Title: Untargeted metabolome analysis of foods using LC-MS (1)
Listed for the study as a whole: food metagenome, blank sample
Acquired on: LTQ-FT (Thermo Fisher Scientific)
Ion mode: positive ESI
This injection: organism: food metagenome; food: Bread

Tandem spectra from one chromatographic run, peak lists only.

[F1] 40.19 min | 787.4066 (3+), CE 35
724.874 228
751.685 742
752.339 260
757.699 999
769.010 206
978.534 249
1077.629 220
1086.399 204
1944.921 443
1948.790 372
1954.482 482
1967.605 686
1970.265 261
1980.799 308
1983.121 727
1995.727 460
1996.665 410
1998.225 236

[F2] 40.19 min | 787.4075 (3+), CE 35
751.765 412
763.234 263
773.561 344
775.055 600
776.646 407
887.590 259
922.646 356
1837.545 247
1880.948 311
1890.787 383
1922.769 252
1932.860 461
1934.099 364
1955.200 999
1968.362 695
1973.338 446
1978.407 811
1983.416 283

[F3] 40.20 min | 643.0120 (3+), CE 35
292.086 60
631.849 251
635.403 46
790.055 66
790.680 55
810.163 42
818.785 999
819.685 254

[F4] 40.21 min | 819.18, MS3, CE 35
339.365 98
452.461 103
480.393 115
577.353 166
578.788 148
594.257 113
635.498 144
644.564 518
645.600 149
685.038 195
734.828 89
752.604 333
761.674 87
801.135 226
802.113 145
809.960 999
810.571 250
811.242 124

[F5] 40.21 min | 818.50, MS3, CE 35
289.160 116
417.380 133
464.242 202
480.429 176
513.312 113
516.545 164
577.403 232
578.841 159
627.548 241
644.421 974
684.951 291
743.616 294
752.699 660
759.548 263
761.795 154
801.346 641
809.929 999
810.594 243

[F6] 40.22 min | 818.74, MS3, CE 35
464.254 100
480.324 123
549.361 134
577.329 94
579.093 88
627.304 226
635.439 178
644.570 524
645.579 136
685.227 264
743.872 153
752.599 312
753.824 130
787.593 93
801.188 232
802.036 168
809.695 138
810.337 999

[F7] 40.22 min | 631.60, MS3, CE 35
275.259 345
400.217 245
425.730 360
496.482 328
513.404 752
521.823 999
522.524 449
524.620 667
527.293 246
579.224 851
586.554 286
593.422 484
595.300 836
596.247 606
606.441 309
610.651 593
613.498 741
620.206 946

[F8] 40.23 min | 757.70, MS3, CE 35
348.843 136
464.201 191
478.732 999
527.365 154
655.270 517
709.397 942

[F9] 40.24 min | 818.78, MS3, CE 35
407.332 94
436.364 110
452.332 129
480.466 113
594.432 139
627.499 187
635.547 167
644.507 590
645.562 105
685.028 382
743.955 140
752.755 550
761.498 227
762.144 119
801.222 559
802.186 182
809.674 441
810.373 999

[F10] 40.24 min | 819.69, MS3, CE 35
522.501 106
577.304 167
610.637 61
627.442 55
628.367 48
644.458 310
645.490 195
677.508 77
684.931 69
685.652 121
742.093 99
744.883 119
752.920 195
753.702 109
762.010 122
801.945 336
810.422 999
811.151 173

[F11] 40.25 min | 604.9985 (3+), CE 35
292.077 62
578.354 30
593.760 257
733.314 72
761.738 999
762.577 170
763.495 39

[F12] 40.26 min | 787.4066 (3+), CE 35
724.768 126
732.997 119
751.721 657
757.739 349
773.437 130
951.220 102
1881.884 188
1918.216 159
1930.686 109
1936.490 999
1945.001 127
1965.042 625
1966.652 141
1969.089 277
1973.519 134
1978.307 307
1995.270 697
1998.239 312

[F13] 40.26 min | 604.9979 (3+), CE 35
292.137 53
578.486 32
593.671 227
733.255 103
761.739 999

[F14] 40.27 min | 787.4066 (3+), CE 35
739.656 70
751.652 52
758.804 70
759.539 64
768.871 97
774.922 66
922.793 74
971.506 54
1657.775 60
1818.674 76
1902.608 61
1918.406 328
1960.382 79
1962.369 43
1980.815 102
1984.560 219
1992.919 259
1998.327 999

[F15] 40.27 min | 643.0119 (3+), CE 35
292.217 63
586.293 40
628.898 32
631.520 238
632.220 69
633.492 73
634.655 31
635.638 39
774.484 53
781.007 74
781.769 30
789.942 61
790.704 74
818.764 999
819.679 132
874.178 32
1890.423 36

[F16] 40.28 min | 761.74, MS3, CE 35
339.343 233
364.979 170
367.187 151
452.439 292
464.361 321
480.348 327
521.887 202
530.528 999
531.865 189
549.309 247
577.311 709
578.456 192
579.060 144
594.496 240
628.175 852
684.549 146
752.773 769
753.497 371

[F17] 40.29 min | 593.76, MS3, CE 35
256.415 88
297.132 164
314.165 229
464.954 995
489.197 100
496.384 116
497.467 83
507.363 59
509.122 90
513.384 149
521.826 298
524.238 383
525.956 96
530.549 227
550.047 103
578.612 999
579.527 178
587.678 198

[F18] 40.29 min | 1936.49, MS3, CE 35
1766.354 47
1774.495 524
1813.121 53
1830.180 41
1854.172 62
1864.702 130
1878.228 43
1879.914 448
1886.017 46
1887.868 305
1895.067 90
1908.298 112
1910.831 45
1913.243 999
1919.909 50
1921.490 78
1923.395 93
1926.520 264

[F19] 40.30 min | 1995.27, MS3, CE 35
1798.272 76
1866.637 384
1880.664 249
1896.267 246
1903.816 999
1917.277 54
1929.558 149
1937.720 62
1940.097 129
1951.059 897
1952.947 58
1962.244 349
1963.716 86
1978.436 49
1980.549 215
1984.398 172
1987.291 119
1988.795 420

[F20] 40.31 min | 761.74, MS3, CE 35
339.293 114
435.269 116
452.433 155
464.192 312
480.215 319
521.772 175
530.513 999
532.086 131
549.115 134
577.371 334
578.463 152
594.599 173
627.948 576
628.579 235
645.511 104
684.536 105
744.242 143
752.737 809

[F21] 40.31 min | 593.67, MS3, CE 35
183.073 99
250.523 76
257.063 267
297.140 89
314.191 151
465.073 999
490.841 81
496.461 84
500.099 97
507.073 159
513.092 261
521.938 117
552.660 225
561.515 87
578.585 766
582.288 210
583.018 65
584.251 89

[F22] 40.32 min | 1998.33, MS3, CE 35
1819.123 133
1884.195 157
1885.122 371
1895.477 274
1903.818 999
1905.460 260
1906.796 328
1948.193 151
1961.057 194
1968.437 209
1970.001 620
1973.276 600
1975.784 769
1977.347 280
1981.891 115
1984.474 206
1986.824 276
1996.746 170

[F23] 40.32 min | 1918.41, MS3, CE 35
1779.400 557
1804.732 127
1818.411 481
1822.502 61
1823.927 185
1837.766 67
1844.176 329
1854.496 132
1855.196 999
1857.593 81
1860.391 131
1864.210 248
1868.495 323
1890.964 62
1900.180 66
1909.417 256
1913.050 65
1913.869 73

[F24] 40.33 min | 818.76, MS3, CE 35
464.123 148
480.370 87
521.832 183
549.207 179
570.675 92
577.185 337
627.253 174
644.398 418
645.480 190
685.285 205
752.767 208
753.513 128
761.825 395
796.626 88
800.977 196
801.657 153
809.923 999
810.715 310

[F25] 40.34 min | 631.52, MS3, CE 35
285.303 94
314.315 278
327.310 95
380.292 125
400.468 117
417.127 79
504.589 578
513.857 556
521.817 973
525.056 323
539.157 410
578.803 631
590.955 113
593.697 55
595.301 392
606.450 770
620.119 999
627.492 175

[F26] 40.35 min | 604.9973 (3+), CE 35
292.106 47
593.615 210
733.341 82
761.696 999
762.630 39

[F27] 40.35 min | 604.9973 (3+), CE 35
274.914 37
292.067 105
544.973 32
578.521 67
593.640 390
627.993 33
733.236 115
761.604 932
762.232 999
817.287 35
825.766 43

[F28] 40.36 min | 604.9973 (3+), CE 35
275.002 42
292.123 95
578.653 50
593.808 369
733.301 137
761.511 744
762.261 999
763.779 30

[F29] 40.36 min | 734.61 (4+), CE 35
669.519 85
892.283 999
1980.754 32

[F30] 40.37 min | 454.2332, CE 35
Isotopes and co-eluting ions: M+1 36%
146.988 118
204.040 999
221.081 66
234.143 92
275.235 156
290.355 55
292.228 493
308.306 426
318.236 41
436.345 188
437.275 468
